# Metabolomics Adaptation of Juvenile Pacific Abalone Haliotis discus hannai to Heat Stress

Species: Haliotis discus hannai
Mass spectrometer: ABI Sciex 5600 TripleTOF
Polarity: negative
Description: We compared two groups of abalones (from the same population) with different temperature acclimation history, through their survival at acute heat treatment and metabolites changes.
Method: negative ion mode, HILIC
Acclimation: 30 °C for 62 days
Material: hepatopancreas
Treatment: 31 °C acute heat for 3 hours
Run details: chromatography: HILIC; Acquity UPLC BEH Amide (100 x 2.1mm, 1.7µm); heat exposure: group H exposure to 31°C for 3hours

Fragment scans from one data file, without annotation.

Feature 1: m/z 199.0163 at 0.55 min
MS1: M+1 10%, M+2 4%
  [79.9572:574]
  [92.0234:91]
  [93.0332:199]
  [120.0206:140]
  [135.0446:1000]
  [155.9854:119]

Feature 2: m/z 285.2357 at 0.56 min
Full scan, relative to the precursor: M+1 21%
  [59.0158:44]
  [61.9876:236]
  [135.0479:55]
  [201.0182:133]
  [213.0172:364]
  [238.9573:93]
  [257.0056:1000]

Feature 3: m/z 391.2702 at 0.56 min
  [59.0147:1000]
  [61.0167:89]
  [61.9876:111]
  [80.9682:89]
  [119.9759:67]
  [179.1434:89]
  [219.1732:191]
  [273.2174:481]
  [299.2009:296]
  [317.2089:806]

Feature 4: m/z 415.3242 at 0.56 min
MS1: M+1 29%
  [59.0136:1000]
  [61.9887:61]

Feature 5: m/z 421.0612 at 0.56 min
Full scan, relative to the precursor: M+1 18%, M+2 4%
  [135.0283:356]
  [162.9988:313]
  [177.0149:230]
  [205.0148:747]
  [229.0137:319]
  [241.0124:341]
  [247.0250:1000]
  [257.0056:470]
  [259.0214:257]
  [285.0002:720]

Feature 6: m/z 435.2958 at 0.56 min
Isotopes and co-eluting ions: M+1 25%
  [59.0147:1000]

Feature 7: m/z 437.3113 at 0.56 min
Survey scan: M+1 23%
  [59.0136:1000]

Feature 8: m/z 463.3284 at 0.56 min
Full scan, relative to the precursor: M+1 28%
  [59.0147:1000]

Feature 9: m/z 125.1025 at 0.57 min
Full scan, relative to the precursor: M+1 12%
  [61.9898:1000]

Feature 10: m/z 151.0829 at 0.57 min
  [61.9876:1000]

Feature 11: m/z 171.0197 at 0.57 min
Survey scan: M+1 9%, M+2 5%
  [79.9572:1000]
  [107.0496:303]

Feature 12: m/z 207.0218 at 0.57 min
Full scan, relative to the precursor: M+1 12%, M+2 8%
  [79.9572:604]
  [107.0510:75]
  [115.0511:56]
  [143.0509:1000]
  [171.0126:93]
